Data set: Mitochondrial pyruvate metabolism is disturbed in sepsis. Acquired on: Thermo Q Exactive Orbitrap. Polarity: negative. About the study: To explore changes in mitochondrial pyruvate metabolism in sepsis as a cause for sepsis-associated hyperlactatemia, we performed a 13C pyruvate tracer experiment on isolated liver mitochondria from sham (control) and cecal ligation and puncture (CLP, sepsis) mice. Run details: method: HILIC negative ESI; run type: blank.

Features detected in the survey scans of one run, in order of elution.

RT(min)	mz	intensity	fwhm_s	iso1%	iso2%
25.58	400.325	7.1e6	27	-	-
25.59	338.196	9.6e6	17	19	-
25.59	145.087	4.2e6	13	-	-
25.59	581.418	1.3e6	19	-	-
25.60	339.300	9.2e6	31	23	-
25.60	283.103	8.4e6	99	-	-
25.60	298.274	7.6e6	25	22	-
25.60	302.196	5.5e6	23	-	-
25.60	215.148	2.2e6	22	-	-
25.60	193.087	1.3e6	17	-	-
25.61	183.139	9.0e6	33	13	-
25.61	215.165	2.1e6	10	-	-
25.63	201.149	8.6e6	11	13	-
25.64	214.145	1.7e7	22	-	-
25.64	567.438	1.6e6	12	-	-
25.65	196.170	3.7e6	18	-	-
25.65	193.123	3.3e6	15	-	-
25.65	338.288	1.8e6	46	-	-
25.66	196.134	1.4e7	23	12	-
25.66	238.144	1.1e7	33	-	-
25.66	243.159	7.5e6	10	16	-
25.66	155.108	5.6e6	20	15	-
25.66	269.194	3.0e6	29	-	-
25.66	359.225	1.9e6	48	-	-
25.67	328.211	2.1e7	30	19	-
25.68	286.201	9.1e6	25	17	-
25.68	337.212	5.6e6	13	-	-
25.68	177.092	1.2e6	22	-	-
25.69	251.152	1.5e6	20	-	-
25.70	551.407	2.0e6	10	35	-
25.70	336.180	1.8e6	60	-	-
25.70	248.165	1.6e6	78	-	-
25.71	337.284	8.7e6	42	-	-
25.71	318.227	4.2e6	23	18	-
25.71	223.082	2.8e6	108	-	-
25.71	565.423	2.7e6	11	32	-
25.71	356.279	2.5e6	15	-	-
25.71	239.148	1.6e6	31	-	-
25.71	583.433	1.3e6	15	-	-
25.71	252.123	1.2e6	39	-	-
25.71	253.155	1.1e6	13	-	-
25.72	158.119	8.4e6	26	-	-
25.72	200.129	2.5e6	19	-	-
25.72	269.223	1.8e6	26	-	-
25.73	363.227	4.5e6	14	22	-
25.73	100.077	4.3e6	53	-	-
25.73	223.134	3.2e6	18	-	-
25.74	264.196	1.3e7	34	18	-
25.74	327.227	9.3e6	38	19	-
25.74	192.139	4.5e6	22	-	-
25.74	321.253	3.1e6	15	-	-
25.74	351.227	2.9e6	59	-	-
25.74	251.165	1.3e6	45	-	-
25.74	235.145	1.2e6	15	-	-
25.75	243.171	9.8e6	13	14	-
25.75	359.253	9.0e6	35	21	-
25.75	381.274	4.1e6	30	21	-
25.75	262.144	3.7e6	13	-	-
25.75	318.183	1.8e6	19	-	-
25.75	335.209	1.6e6	14	-	-
25.75	309.189	1.5e6	23	-	-
25.75	338.215	1.4e6	11	-	-
25.75	579.402	1.2e6	15	-	-
25.76	252.196	7.9e6	27	19	-
25.76	330.246	2.2e6	17	-	-
25.76	372.257	1.6e6	18	-	-
25.77	582.449	1.6e6	11	-	-
25.77	308.185	9.0e6	26	-	-
25.78	371.254	7.5e6	15	-	-
25.78	185.118	2.5e6	11	-	-
25.78	359.196	1.9e6	14	-	-
25.78	223.121	1.6e6	35	-	-
25.78	593.417	1.3e6	10	-	-
25.79	325.200	3.7e6	15	-	-
25.79	393.238	2.1e6	18	-	-
25.79	299.168	1.4e6	22	-	-
25.80	102.056	1.3e7	15	-	-
25.80	128.108	8.0e6	21	-	-
25.81	329.243	1.3e7	17	-	-
25.81	186.150	1.2e7	24	-	-
25.81	283.238	8.8e6	23	18	-
25.81	213.149	3.9e6	13	-	-
25.81	297.046	3.2e6	14	-	-
25.81	250.217	2.3e6	10	-	-
25.81	240.196	1.6e6	21	-	-
25.82	283.190	1.9e6	23	-	-
25.83	298.165	7.8e6	12	-	-
25.83	369.274	4.0e6	43	-	-
25.83	335.232	3.1e6	47	-	-
25.84	195.139	1.2e6	21	-	-
25.85	370.233	2.6e6	13	-	-
25.85	282.226	1.6e6	26	-	-
25.85	167.144	1.5e6	30	-	-
25.85	365.207	1.3e6	56	-	-
25.85	187.153	1.2e6	25	-	-
25.86	229.163	3.1e6	17	-	-
25.86	368.206	2.8e6	40	-	-
25.88	309.181	2.2e6	14	-	-
25.88	281.175	1.5e6	17	-	-
25.88	241.192	1.5e6	21	-	-
25.88	172.134	1.2e6	13	-	-
25.89	281.222	9.8e6	26	-	-
25.89	223.028	5.6e6	15	-	-
25.89	291.170	5.0e6	13	-	-
25.89	196.098	4.8e6	20	-	-
25.89	484.375	3.4e6	13	30	-
25.89	271.174	1.7e6	24	-	-
25.89	255.159	1.2e6	15	-	-
25.90	425.301	1.4e6	43	-	-
25.91	239.059	1.7e7	15	8	11
25.91	224.165	1.6e7	15	14	-
25.91	339.191	2.0e6	13	-	-
25.91	343.222	1.9e6	18	-	-
25.93	445.186	1.4e6	12	-	-
25.93	281.142	1.1e6	16	-	-
25.93	361.248	1.1e6	27	-	-
25.94	334.248	2.3e7	13	21	-
25.94	292.191	1.0e7	11	19	-
25.94	316.211	7.8e6	22	18	-
25.94	492.344	2.0e6	38	-	-
25.94	299.185	1.6e6	22	-	-
25.95	385.305	2.0e7	29	22	-
25.95	314.232	4.8e6	18	-	-
25.95	432.322	1.9e6	45	-	-
25.95	400.196	1.2e6	13	-	-
25.96	327.264	2.2e6	19	-	-
25.96	366.191	1.5e6	72	-	-
25.96	221.129	1.2e6	15	-	-
25.97	376.211	3.8e6	16	23	-
25.97	281.186	2.9e6	28	-	-
25.97	240.059	2.8e6	14	-	-
25.97	357.310	4.1e6	36	-	-
25.97	338.268	1.6e6	30	-	-
25.98	322.201	3.9e6	65	22	-
25.98	357.274	2.3e6	15	-	-
25.98	181.123	1.6e6	69	-	-
25.99	295.201	1.1e7	30	18	-
25.99	383.290	3.2e6	39	-	-
25.99	332.243	1.5e6	13	-	-
25.99	191.108	1.3e6	22	-	-
25.99	366.300	1.3e6	10	-	-
25.99	408.238	1.2e6	35	-	-
25.99	270.134	1.2e6	18	-	-
26.00	397.306	4.9e6	76	28	-
26.00	397.233	2.0e6	42	-	-
26.00	371.290	1.4e6	71	-	-
26.02	187.134	9.8e6	13	11	-
26.02	279.170	1.6e6	11	-	-
26.02	270.243	1.2e6	21	-	-
26.03	237.136	2.7e6	26	-	-
26.03	346.258	1.8e6	22	-	-
26.03	381.311	1.8e6	29	-	-
26.03	356.234	1.1e6	9	-	-
26.04	355.222	4.4e6	45	-	-
26.04	720.527	1.7e6	6	41	-
26.05	320.149	1.7e6	14	-	-
26.06	411.322	3.9e6	35	-	-
26.06	271.202	1.4e6	23	-	-
26.06	287.222	1.2e6	9	-	-
26.07	254.175	1.5e7	33	-	-
26.07	169.087	2.2e6	27	-	-
26.07	325.284	1.6e6	44	-	-
26.10	313.164	2.6e6	11	-	-
26.10	427.353	2.4e6	34	-	-
26.10	255.179	2.3e6	31	-	-
26.10	345.238	1.5e6	14	-	-
26.11	328.284	1.7e7	14	20	-
26.11	256.191	1.2e7	29	16	-
26.11	341.214	7.0e6	44	-	-
26.11	285.225	5.3e6	23	-	-
26.11	320.198	2.3e6	16	-	-
26.11	303.228	1.6e6	18	-	-
26.11	386.267	1.2e6	9	-	-
26.12	96.970	1.3e6	146	-	-
26.13	368.315	4.3e6	15	-	-
26.13	295.154	1.3e6	14	-	-
26.14	365.243	1.2e7	23	21	-
26.14	185.118	3.4e6	12	-	-
26.15	326.196	1.3e7	27	-	-
26.15	250.144	6.9e6	28	-	-
26.16	236.129	9.7e6	30	-	-
26.16	279.207	7.5e6	19	16	-
26.16	453.442	1.5e6	29	-	-
26.17	239.067	1.9e6	10	-	-
26.17	315.180	1.8e6	15	-	-
26.17	379.168	1.7e6	9	-	-
26.17	511.375	1.6e6	18	-	-
26.17	398.217	1.1e6	102	-	-
26.18	395.254	1.0e7	12	22	-
26.18	272.186	7.6e6	14	15	-
26.18	527.407	3.3e6	7	-	-
26.18	566.418	2.6e6	9	-	-
26.18	311.973	2.5e6	10	-	-
26.18	509.396	2.2e6	9	-	-
26.18	485.359	2.1e6	7	-	-
26.18	380.206	1.8e6	86	-	-
26.18	276.126	1.7e6	10	-	-
26.18	523.375	1.6e6	10	-	-
26.18	310.220	1.3e6	20	-	-
26.18	378.191	1.3e6	60	-	-
26.18	541.386	1.2e6	9	-	-
26.19	236.105	7.8e6	10	14	12
26.19	296.131	2.9e6	21	-	-
26.19	384.201	2.5e6	15	-	-
26.19	327.199	2.3e6	27	-	-
26.19	350.195	2.1e6	96	-	-
26.19	366.238	1.5e6	16	-	-
26.19	237.149	1.5e6	18	-	-
26.19	221.165	1.2e6	17	-	-
26.19	336.193	1.2e6	8	-	-
26.20	223.145	3.9e6	17	-	-
26.20	220.146	2.5e6	10	-	-
26.20	354.263	1.9e6	18	-	-
26.20	255.171	1.6e6	24	-	-
26.20	167.071	1.4e6	44	-	-
26.20	543.401	1.2e6	6	-	-
26.20	359.209	1.2e6	14	-	-
26.21	224.129	1.4e7	15	14	-
26.21	221.154	5.6e6	11	15	-
26.21	133.014	1.6e6	70	-	-
26.21	225.160	1.5e6	14	-	-
26.21	176.909	1.4e6	58	-	-
26.21	429.296	1.3e6	30	-	-
26.22	266.212	1.9e7	15	18	-
26.22	140.108	8.1e6	16	-	-
26.22	224.075	2.0e6	18	-	-
26.22	205.123	1.6e6	14	-	-
26.22	539.370	1.6e6	10	-	-
26.23	416.021	1.7e7	13	9	-
26.23	315.191	3.8e6	13	-	-
26.24	309.217	7.2e6	25	-	-
26.24	194.155	3.5e6	18	-	-
26.24	191.020	1.4e6	34	-	-
26.24	647.427	1.3e6	7	-	-
26.24	239.176	1.2e6	15	-	-
26.25	323.232	1.7e7	23	19	-
26.25	227.176	1.2e7	10	13	-
26.25	251.176	2.4e6	15	-	-
26.25	378.227	1.6e6	29	-	-
26.25	301.220	1.5e6	21	-	-
26.26	554.418	1.4e6	11	-	-
26.26	321.180	1.4e6	16	-	-
26.26	423.249	1.3e6	104	-	-
26.26	251.148	1.2e6	23	-	-
26.27	250.181	5.5e6	31	-	-
26.27	340.284	1.5e6	36	-	-
26.27	369.246	1.2e6	24	-	-
26.28	183.186	1.3e7	10	12	-
26.28	344.261	5.3e6	31	-	-
26.28	336.216	4.1e6	58	-	-
26.28	239.165	3.3e6	15	-	-
26.28	182.155	2.5e6	12	-	-
26.28	181.171	2.5e6	10	-	-
26.28	387.248	1.8e6	30	-	-
26.28	357.209	1.4e6	52	-	-
26.29	101.061	2.7e6	14	-	-
26.29	174.113	1.9e6	22	-	-
26.29	319.201	1.1e6	7	-	-
26.30	381.238	3.3e6	103	-	-
26.30	309.169	3.3e6	10	-	-
26.30	353.206	1.4e6	101	-	-
26.31	356.206	7.4e6	54	-	-
26.31	311.233	6.0e6	31	-	-
26.31	325.248	2.4e6	40	-	-
26.31	395.218	1.2e6	83	-	-
26.32	147.030	1.4e6	60	-	-
26.32	330.191	1.2e6	26	-	-
26.32	462.151	1.1e6	54	-	-
26.33	309.253	3.0e6	13	-	-
26.34	210.186	2.4e6	10	-	-
26.35	363.227	6.2e6	18	22	-
26.35	315.227	3.0e6	31	-	-
26.35	319.274	1.7e6	27	-	-
26.35	348.180	1.7e6	19	-	-
26.35	237.132	1.5e6	27	-	-
26.35	355.249	1.4e6	12	-	-
26.35	358.241	1.5e6	25	-	-
26.36	312.236	1.3e6	19	-	-
26.37	299.233	1.0e7	16	17	-
26.37	116.929	8.6e6	79	-	-
26.37	296.222	4.2e6	14	-	-
26.37	285.254	1.3e6	22	-	-
26.38	195.139	5.9e6	10	-	-
26.38	306.170	5.7e6	17	-	-
26.38	254.212	2.6e6	17	-	-
26.38	167.108	1.9e6	15	-	-
26.38	293.222	1.5e6	21	-	-
26.39	427.281	1.8e7	15	26	-
26.39	259.181	2.6e6	14	-	-
26.39	377.243	2.0e6	20	-	-
26.39	255.207	1.3e6	7	-	-
26.40	266.139	3.6e6	16	-	-
26.40	359.253	3.6e6	19	-	-
26.40	525.391	1.8e6	23	-	-
26.40	191.108	1.4e6	15	-	-
26.40	336.300	1.4e6	25	-	-
26.41	368.152	2.7e6	20	-	-
26.41	372.249	1.5e6	14	-	-
26.41	169.017	1.1e6	18	-	-
26.41	307.173	1.1e6	11	-	-
26.42	236.165	4.3e6	34	-	-
26.42	364.211	3.2e6	66	-	-
26.42	131.071	1.5e6	8	-	-
26.43	321.253	2.3e6	16	-	-
26.43	346.200	2.1e6	17	-	-
26.43	251.152	1.8e6	20	-	-
26.43	394.222	1.4e6	72	-	-
26.43	316.167	1.2e6	7	-	-
26.44	469.364	2.3e6	44	-	-
26.44	326.159	1.5e6	15	-	-
26.45	240.196	4.1e6	13	-	-
26.45	407.254	4.0e6	11	25	-
26.45	347.209	1.7e6	18	-	-
26.45	455.275	1.4e6	18	-	-
26.45	126.129	1.3e6	9	-	-
26.46	216.160	1.0e7	10	13	-
26.46	382.222	2.4e6	137	-	-
26.46	395.327	2.4e6	17	-	-
26.46	305.162	1.9e6	9	-	-
26.46	180.103	1.8e6	34	-	-
26.46	496.339	1.3e6	5	-	-
26.47	278.175	1.0e7	19	19	-
26.47	399.249	2.4e6	30	-	-
26.47	384.310	1.8e6	20	-	-
26.47	280.198	1.1e6	4	-	-
26.48	238.217	5.2e6	9	-	-
26.48	154.087	4.1e6	70	-	-
26.48	537.391	1.7e6	10	-	-
26.48	258.207	1.4e6	23	-	-
26.48	325.168	1.2e6	11	-	-
26.48	388.232	1.2e6	13	-	-
26.49	345.246	6.5e6	28	-	-
26.49	391.259	3.0e6	11	-	-
26.49	412.269	2.3e6	22	-	-
26.49	361.211	1.3e6	15	-	-
26.49	302.232	1.1e6	13	-	-
26.50	509.360	6.1e6	16	29	-
26.50	499.375	5.8e6	8	34	-
26.50	370.222	5.6e6	28	25	-
26.50	329.207	4.2e6	14	-	-
26.50	581.418	1.6e6	20	-	-
26.50	579.402	1.5e6	10	-	-
26.50	321.217	1.2e6	24	-	-
26.51	318.182	1.4e7	17	19	34
26.51	316.248	8.3e6	15	19	-
26.51	380.254	5.5e6	15	24	-
26.51	593.417	4.1e6	8	26	-
26.51	234.149	3.4e6	32	-	-
26.51	367.222	1.9e6	75	-	-
26.51	567.402	1.7e6	12	-	-
26.51	377.207	1.5e6	74	-	-
26.51	268.227	1.4e6	26	-	-
26.52	253.168	5.0e6	13	-	-
26.53	256.227	4.0e6	12	-	-
26.53	241.155	1.3e6	17	-	-
26.53	268.202	1.2e6	11	-	-
26.53	342.238	1.2e6	11	-	-
26.53	283.210	2.0e7	22	-	-
26.53	241.192	3.6e6	14	-	-
26.53	344.233	3.5e6	17	-	-
26.53	552.401	2.6e6	11	-	-
26.53	113.024	2.3e6	3	-	-
26.53	665.486	1.3e6	8	-	-
26.54	325.200	4.8e6	14	-	-
26.54	313.248	2.7e6	23	-	-
26.54	623.439	2.5e6	9	37	-
26.54	280.183	1.7e6	19	-	-
26.54	342.216	1.5e6	15	-	-
26.54	546.355	1.3e6	5	-	-
26.55	636.459	1.2e7	10	40	-
26.55	625.433	5.0e6	9	-	-
26.55	268.155	4.3e6	23	-	-
26.55	232.170	2.3e6	13	-	-
26.55	307.202	1.6e6	37	-	-
26.55	659.475	1.5e6	9	-	-
26.55	471.307	1.3e6	8	-	-
26.56	702.517	1.6e7	9	43	11
26.56	559.376	6.2e6	9	34	-
26.56	176.144	2.3e6	13	-	-
26.56	634.443	1.6e6	9	-	-
26.56	342.218	1.5e6	11	-	-
26.56	280.184	1.1e6	3	-	-
26.57	285.217	1.5e6	28	-	-
26.57	313.164	1.5e6	11	-	-
26.58	631.481	5.6e6	11	40	-
26.58	328.222	5.1e6	14	-	-
26.58	563.407	2.9e6	17	-	-
26.58	283.201	1.7e6	32	-	-
26.58	348.252	1.1e6	13	-	-
26.59	393.274	2.9e6	27	-	-
26.59	626.437	2.0e6	9	-	-
26.59	349.261	1.9e6	14	-	-
26.59	435.249	1.8e6	34	-	-
26.60	227.165	5.9e6	17	-	-
26.60	350.270	3.8e6	14	-	-
26.60	398.254	3.3e6	42	-	-
26.60	259.136	2.8e6	16	-	-
26.60	257.175	2.7e6	10	-	-
26.60	384.241	2.3e6	10	-	-
26.60	539.407	1.7e6	11	-	-
